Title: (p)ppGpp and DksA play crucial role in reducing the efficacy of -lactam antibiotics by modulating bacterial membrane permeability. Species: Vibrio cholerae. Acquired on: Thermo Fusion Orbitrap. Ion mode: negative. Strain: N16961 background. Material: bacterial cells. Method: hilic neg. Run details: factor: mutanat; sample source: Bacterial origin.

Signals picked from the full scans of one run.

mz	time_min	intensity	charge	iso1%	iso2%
654.864	9.69	7.0e3	-	-	-
232.837	9.69	6.5e3	-	-	-
227.983	9.69	5.5e3	-	-	-
264.914	9.69	5.4e3	-	-	-
111.009	9.69	4.9e3	-	-	-
98.967	9.72	4.5e4	-	-	-
115.076	9.72	3.4e4	-	-	-
532.842	9.72	1.4e4	-	-	-
183.103	9.72	4.9e3	-	-	-
534.840	9.75	7.2e3	-	-	-
136.051	9.75	4.4e3	-	-	-
143.071	9.78	3.1e4	-	-	-
452.894	9.78	6.2e3	-	-	-
130.957	9.78	4.8e3	-	-	-
135.031	9.78	4.6e3	-	-	-
390.295	9.81	7.2e3	-	-	-
346.928	9.81	6.9e3	-	-	-
490.832	9.84	7.4e3	-	-	-
580.848	9.84	5.8e3	-	-	-
118.969	9.87	4.4e4	-	-	-
202.960	9.87	5.0e3	-	-	-
654.781	9.87	4.9e3	-	-	-
194.947	9.90	1.1e4	-	-	-
498.845	9.93	6.6e3	-	-	-
124.051	9.93	4.5e3	-	-	-
412.818	9.96	6.2e3	-	-	-
312.927	10.02	5.7e3	-	-	-
143.071	10.05	3.2e4	-	-	-
165.019	10.05	2.4e4	-	-	-
648.791	10.05	5.0e3	-	-	-
362.938	10.11	4.8e3	-	-	-
233.155	10.14	3.0e4	-	-	-
128.035	10.14	1.6e4	-	-	-
474.941	10.14	9.2e3	-	-	-
426.852	10.14	6.4e3	-	-	-
214.950	10.14	5.6e3	-	-	-
111.009	10.14	4.6e3	-	-	-
92.928	10.17	3.1e4	-	-	-
215.033	10.17	4.7e3	-	-	-
113.035	10.17	4.7e3	-	-	-
212.874	10.20	8.4e3	-	-	-
388.838	10.20	5.0e3	-	-	-
139.051	10.20	4.4e3	-	-	-
630.819	10.22	8.9e3	-	-	-
326.188	10.22	6.2e3	-	-	-
230.840	10.25	9.4e3	-	-	-
213.186	10.28	4.8e3	-	-	-
596.822	10.28	4.8e3	-	-	-
125.899	10.28	4.7e3	-	-	-
127.076	10.31	4.9e3	-	-	-
354.859	10.34	1.2e4	-	-	-
108.021	10.34	4.6e3	-	-	-
115.040	10.37	3.3e4	-	-	-
572.777	10.37	7.1e3	-	-	-
280.909	10.37	5.4e3	-	-	-
466.787	10.37	4.4e3	-	-	-
312.849	10.40	5.7e3	-	-	-
392.797	10.40	5.2e3	-	-	-
214.866	10.40	4.8e3	-	-	-
135.895	10.40	4.7e3	-	-	-
588.809	10.43	6.1e3	-	-	-
92.928	10.46	3.0e4	-	-	-
83.025	10.46	2.9e4	-	-	-
299.006	10.46	5.4e3	-	-	-
112.040	10.49	4.6e3	-	-	-
376.906	10.52	2.9e4	-	-	-
510.795	10.52	8.0e3	-	-	-
584.729	10.52	4.5e3	-	-	-
312.172	10.55	7.1e3	-	-	-
119.025	10.55	6.1e3	-	-	-
608.772	10.58	6.9e3	-	-	-
90.936	10.58	6.4e3	-	-	-
466.870	10.61	1.1e4	-	-	-
632.817	10.61	5.0e3	-	-	-
336.894	10.61	4.7e3	-	-	-
418.975	10.61	4.4e3	-	-	-
116.959	10.64	8.1e3	-	-	-
177.092	10.64	4.4e3	-	-	-
232.979	10.70	4.4e3	-	-	-
101.024	10.73	4.1e4	-	-	-
352.862	10.73	2.6e4	-	-	-
123.028	10.73	6.3e3	-	-	-
98.967	10.76	5.0e4	-	-	-
142.020	10.76	4.0e4	-	-	-
432.873	10.76	1.0e4	-	-	-
164.021	10.76	5.7e3	-	-	-
144.066	10.76	5.2e3	-	-	-
624.746	10.76	4.5e3	-	-	-
89.024	10.79	5.4e4	-	-	-
330.815	10.79	9.9e3	-	-	-
508.798	10.79	7.0e3	-	-	-
272.913	10.79	6.5e3	-	-	-
173.082	10.79	5.1e3	-	-	-
225.186	10.81	4.7e3	-	-	-
178.843	10.84	1.3e4	-	-	-
354.841	10.84	5.2e3	-	-	-
98.967	10.87	5.1e4	-	-	-
125.900	10.87	5.3e3	-	-	-
474.222	10.87	5.0e3	-	-	-
482.844	10.87	4.9e3	-	-	-
406.949	10.87	4.9e3	-	-	-
572.861	10.90	1.2e4	-	-	-
176.843	10.93	1.4e4	-	-	-
318.864	10.93	9.7e3	-	-	-
163.040	10.93	6.7e3	-	-	-
213.186	10.93	4.5e3	-	-	-
612.853	10.93	4.5e3	-	-	-
157.087	10.96	3.2e4	-	-	-
161.945	10.96	4.7e3	-	-	-
118.969	10.99	3.6e4	-	-	-
158.082	11.02	5.8e3	-	-	-
143.978	11.02	4.9e3	-	-	-
390.295	11.02	4.9e3	-	-	-
183.103	11.02	4.5e3	-	-	-
129.056	11.05	3.5e4	-	-	-
115.040	11.05	3.1e4	-	-	-
448.847	11.05	5.8e3	-	-	-
144.111	11.08	3.2e4	-	-	-
228.008	11.08	4.5e3	-	-	-
89.024	11.11	5.5e4	-	-	-
108.902	11.11	3.9e4	-	-	-
221.067	11.11	5.8e3	-	-	-
123.020	11.11	5.3e3	-	-	-
344.849	11.14	1.0e4	-	-	-
246.872	11.14	7.7e3	-	-	-
162.940	11.14	4.8e3	-	-	-
392.938	11.17	1.4e4	-	-	-
648.791	11.17	6.2e3	-	-	-
248.869	11.17	5.8e3	-	-	-
96.922	11.17	5.3e3	-	-	-
432.816	11.17	4.9e3	-	-	-
180.840	11.20	9.2e3	-	-	-
442.936	11.20	4.8e3	-	-	-
177.092	11.20	4.7e3	-	-	-
346.928	11.20	4.6e3	-	-	-
172.063	11.23	5.0e3	-	-	-
136.923	11.23	4.8e3	-	-	-
108.902	11.26	3.6e4	-	-	-
128.959	11.26	4.8e3	-	-	-
236.971	11.26	4.7e3	-	-	-
384.784	11.29	5.3e3	-	-	-
362.891	11.29	5.0e3	-	-	-
125.899	11.29	4.8e3	-	-	-
98.967	11.32	4.7e4	-	-	-
474.883	11.32	1.3e4	-	-	-
157.052	11.32	4.7e3	-	-	-
311.169	11.35	4.8e4	-	-	-
325.184	11.35	2.9e4	-	-	-
297.153	11.35	1.7e4	-	-	-
408.828	11.35	1.1e4	-	-	-
265.148	11.35	7.8e3	-	-	-
120.057	11.35	5.3e3	-	-	-
183.103	11.35	5.0e3	-	-	-
146.046	11.35	5.0e3	-	-	-
310.851	11.38	1.2e4	-	-	-
408.771	11.41	4.4e3	-	-	-
346.846	11.44	6.9e3	-	-	-
220.793	11.44	5.3e3	-	-	-
410.827	11.44	4.8e3	-	-	-
181.072	11.44	4.4e3	-	-	-
202.960	11.47	5.8e3	-	-	-
108.021	11.47	5.1e3	-	-	-
132.057	11.47	4.7e3	-	-	-
612.853	11.47	4.6e3	-	-	-
177.092	11.47	4.5e3	-	-	-
118.969	11.50	3.5e4	-	-	-
334.896	11.50	1.7e4	-	-	-
129.019	11.50	5.1e3	-	-	-
130.957	11.50	4.5e3	-	-	-
112.051	11.53	5.1e3	-	-	-
98.967	11.56	5.3e4	-	-	-
115.040	11.56	3.4e4	-	-	-
556.887	11.56	1.2e4	-	-	-
215.033	11.56	4.4e3	-	-	-
157.087	11.58	3.1e4	-	-	-
670.755	11.58	5.7e3	-	-	-
404.747	11.58	5.0e3	-	-	-
180.840	11.61	7.5e3	-	-	-
624.746	11.61	5.2e3	-	-	-
101.024	11.64	3.8e4	-	-	-
153.030	11.67	6.0e3	-	-	-
264.914	11.67	5.8e3	-	-	-
490.774	11.67	5.4e3	-	-	-
540.913	11.67	4.8e3	-	-	-
99.020	11.70	4.9e3	-	-	-
646.794	11.73	7.3e3	-	-	-
452.818	11.73	4.6e3	-	-	-
498.845	11.79	4.9e3	-	-	-
127.040	11.82	6.6e3	-	-	-
135.031	11.82	5.6e3	-	-	-
141.092	11.85	5.0e3	-	-	-
134.036	11.85	5.0e3	-	-	-
132.020	11.85	4.9e3	-	-	-
82.030	11.85	4.8e3	-	-	-
550.814	11.88	9.0e3	-	-	-
80.917	11.88	7.3e3	-	-	-
225.186	11.88	5.5e3	-	-	-
444.941	11.91	4.4e3	-	-	-
142.020	11.94	3.3e4	-	-	-
514.819	11.94	6.3e3	-	-	-
270.216	11.94	4.8e3	-	-	-
624.746	11.97	5.7e3	-	-	-
392.797	11.97	5.3e3	-	-	-
112.023	11.97	5.2e3	-	-	-
158.082	11.97	5.1e3	-	-	-
606.776	11.97	4.9e3	-	-	-
309.171	11.97	4.8e3	-	-	-
151.051	12.00	4.9e3	-	-	-
267.197	12.00	4.7e3	-	-	-
388.839	12.00	4.7e3	-	-	-
98.967	12.03	5.0e4	-	-	-
108.902	12.03	4.4e4	-	-	-
312.933	12.03	5.1e3	-	-	-
299.006	12.06	5.1e3	-	-	-
428.857	12.06	4.8e3	-	-	-
125.035	12.09	1.1e4	-	-	-
157.052	12.09	5.7e3	-	-	-
588.751	12.09	5.1e3	-	-	-
362.891	12.11	4.4e3	-	-	-
157.994	12.14	5.6e4	-	-	-
130.051	12.14	8.3e3	-	-	-
140.035	12.14	5.1e3	-	-	-
375.249	12.14	4.6e3	-	-	-
144.066	12.17	6.6e3	-	-	-
352.213	12.17	4.7e3	-	-	-
171.103	12.20	3.1e4	-	-	-
476.882	12.20	5.4e3	-	-	-
670.754	12.20	4.7e3	-	-	-
125.900	12.20	4.5e3	-	-	-
110.025	12.23	7.2e3	-	-	-
378.905	12.23	6.4e3	-	-	-
604.783	12.23	5.5e3	-	-	-
173.082	12.23	4.7e3	-	-	-
290.861	12.23	4.6e3	-	-	-
184.994	12.26	4.6e3	-	-	-
328.817	12.29	1.2e4	-	-	-
622.749	12.29	5.5e3	-	-	-
157.052	12.29	5.0e3	-	-	-
106.041	12.32	1.5e4	-	-	-
75.009	12.35	2.9e4	-	-	-
524.772	12.35	6.5e3	-	-	-
228.008	12.35	4.7e3	-	-	-
400.867	12.35	4.6e3	-	-	-
404.747	12.38	4.8e3	-	-	-
314.906	12.41	4.7e3	-	-	-
572.777	12.41	4.4e3	-	-	-
89.024	12.43	5.6e4	-	-	-
98.967	12.43	4.6e4	-	-	-
83.025	12.43	3.2e4	-	-	-
210.932	12.43	6.4e3	-	-	-
114.056	12.43	5.9e3	-	-	-
346.928	12.43	5.1e3	-	-	-
123.009	12.43	5.1e3	-	-	-
213.186	12.43	5.0e3	-	-	-
444.941	12.43	4.5e3	-	-	-
428.849	12.43	4.5e3	-	-	-
143.978	12.46	4.4e3	-	-	-
410.826	12.49	5.6e3	-	-	-
136.051	12.52	7.1e3	-	-	-
130.957	12.52	5.2e3	-	-	-
326.188	12.52	5.0e3	-	-	-
111.009	12.52	4.8e3	-	-	-
540.746	12.52	4.8e3	-	-	-
155.071	12.55	6.3e3	-	-	-
432.815	12.55	5.8e3	-	-	-
167.071	12.55	4.5e3	-	-	-
269.212	12.61	2.3e4	-	-	-
442.826	12.61	6.9e3	-	-	-
338.893	12.61	5.4e3	-	-	-
506.889	12.61	5.3e3	-	-	-
159.992	12.64	5.7e3	-	-	-
125.900	12.64	5.0e3	-	-	-
123.020	12.67	5.0e3	-	-	-
476.863	12.67	4.9e3	-	-	-
354.917	12.67	4.8e3	-	-	-
380.890	12.70	5.9e3	-	-	-
346.964	12.70	4.8e3	-	-	-
152.046	12.70	4.7e3	-	-	-
134.047	12.76	3.9e4	-	-	-
87.045	12.76	6.0e3	-	-	-
129.019	12.76	5.2e3	-	-	-
378.886	12.79	7.0e3	-	-	-
550.796	12.79	5.2e3	-	-	-
98.967	12.82	4.7e4	-	-	-
254.891	12.82	5.3e3	-	-	-
108.021	12.82	5.1e3	-	-	-
372.813	12.82	5.1e3	-	-	-
624.746	12.82	4.6e3	-	-	-
101.024	12.85	4.0e4	-	-	-
143.071	12.85	3.8e4	-	-	-
118.952	12.85	5.3e3	-	-	-
352.997	12.85	4.8e3	-	-	-
272.970	12.85	4.7e3	-	-	-
312.844	12.85	4.6e3	-	-	-
490.915	12.88	8.2e3	-	-	-
107.025	12.88	6.3e3	-	-	-
514.819	12.88	6.0e3	-	-	-
408.771	12.88	4.8e3	-	-	-
141.092	12.88	4.6e3	-	-	-
127.001	12.91	5.2e4	-	-	-
670.838	12.91	6.4e3	-	-	-
654.864	12.91	5.3e3	-	-	-
328.875	12.91	5.1e3	-	-	-
506.889	12.91	4.8e3	-	-	-
272.838	12.93	5.6e3	-	-	-
279.233	12.93	5.1e3	-	-	-
170.902	12.96	6.0e3	-	-	-
145.050	12.96	5.9e3	-	-	-
129.019	12.96	5.4e3	-	-	-
248.174	12.96	4.6e3	-	-	-
265.148	12.99	4.4e3	-	-	-
152.046	13.02	5.1e3	-	-	-
89.024	13.05	5.2e4	-	-	-
108.902	13.05	4.2e4	-	-	-
108.020	13.05	5.0e3	-	-	-
127.001	13.08	5.1e4	-	-	-
484.842	13.08	4.4e3	-	-	-
530.850	13.11	5.6e3	-	-	-
434.948	13.14	5.6e3	-	-	-
338.989	13.17	4.8e3	-	-	-
452.836	13.20	8.4e3	-	-	-
121.041	13.20	4.6e3	-	-	-
74.962	13.23	5.4e3	-	-	-
474.941	13.23	5.0e3	-	-	-
452.894	13.23	4.6e3	-	-	-
384.784	13.26	4.9e3	-	-	-
406.950	13.29	5.3e3	-	-	-
177.092	13.29	4.7e3	-	-	-
101.024	13.32	3.5e4	-	-	-
304.856	13.32	4.9e3	-	-	-
143.978	13.32	4.6e3	-	-	-
125.900	13.32	4.5e3	-	-	-
89.024	13.35	5.4e4	-	-	-
450.839	13.35	1.6e4	-	-	-
270.916	13.38	1.5e4	-	-	-
588.751	13.38	5.5e3	-	-	-
522.780	13.38	4.5e3	-	-	-
362.891	13.41	4.6e3	-	-	-
138.031	13.44	5.5e3	-	-	-
498.844	13.47	6.5e3	-	-	-
136.923	13.47	4.6e3	-	-	-
390.294	13.53	4.6e3	-	-	-
604.783	13.53	4.5e3	-	-	-
98.967	13.55	5.0e4	-	-	-
132.982	13.55	1.1e4	-	-	-
540.746	13.55	4.4e3	-	-	-
127.001	13.58	4.5e4	-	-	-
534.839	13.58	5.3e3	-	-	-
157.087	13.64	3.5e4	-	-	-
114.019	13.64	1.2e4	-	-	-
122.036	13.64	6.8e3	-	-	-
348.786	13.64	4.7e3	-	-	-
136.941	13.67	5.1e3	-	-	-
436.871	13.67	4.8e3	-	-	-
662.767	13.67	4.6e3	-	-	-
118.969	13.70	2.7e4	-	-	-
265.148	13.70	4.6e3	-	-	-
111.009	13.70	4.5e3	-	-	-
97.041	13.73	9.3e3	-	-	-
328.875	13.73	4.9e3	-	-	-
279.233	13.73	4.6e3	-	-	-
75.009	13.76	3.1e4	-	-	-
223.082	13.79	6.8e3	-	-	-
134.944	13.79	5.1e3	-	-	-
108.902	13.85	4.7e4	-	-	-
362.938	13.85	6.2e3	-	-	-
624.747	13.85	5.0e3	-	-	-
444.941	13.85	4.9e3	-	-	-
606.776	13.85	4.6e3	-	-	-
134.047	13.88	4.2e4	-	-	-
291.028	13.88	6.4e3	-	-	-
386.781	13.88	4.9e3	-	-	-
115.040	13.91	3.9e4	-	-	-
158.090	13.91	5.4e3	-	-	-
89.024	13.94	5.8e4	-	-	-
101.024	13.94	4.6e4	-	-	-
514.819	13.94	5.8e3	-	-	-
127.001	13.96	4.9e4	-	-	-
213.150	13.96	6.6e3	-	-	-
139.051	13.96	5.2e3	-	-	-
96.960	13.96	4.8e3	-	-	-
157.051	13.96	4.6e3	-	-	-
172.106	13.99	4.7e3	-	-	-
338.893	13.99	4.6e3	-	-	-
380.890	13.99	4.5e3	-	-	-
143.071	14.05	3.5e4	1	11	-
99.020	14.05	5.1e3	-	-	-
82.030	14.05	4.7e3	-	-	-
548.816	14.08	1.1e4	-	-	-
155.071	14.08	5.6e3	-	-	-
428.849	14.08	5.4e3	-	-	-
134.944	14.11	5.6e3	-	-	-
147.030	14.17	4.6e3	-	-	-
360.990	14.17	4.5e3	-	-	-
185.118	14.20	1.4e4	-	-	-
270.216	14.23	5.0e3	-	-	-
83.025	14.26	3.1e4	-	-	-
98.025	14.26	2.3e4	-	-	-
125.900	14.26	4.5e3	-	-	-
282.252	14.29	5.4e3	-	-	-
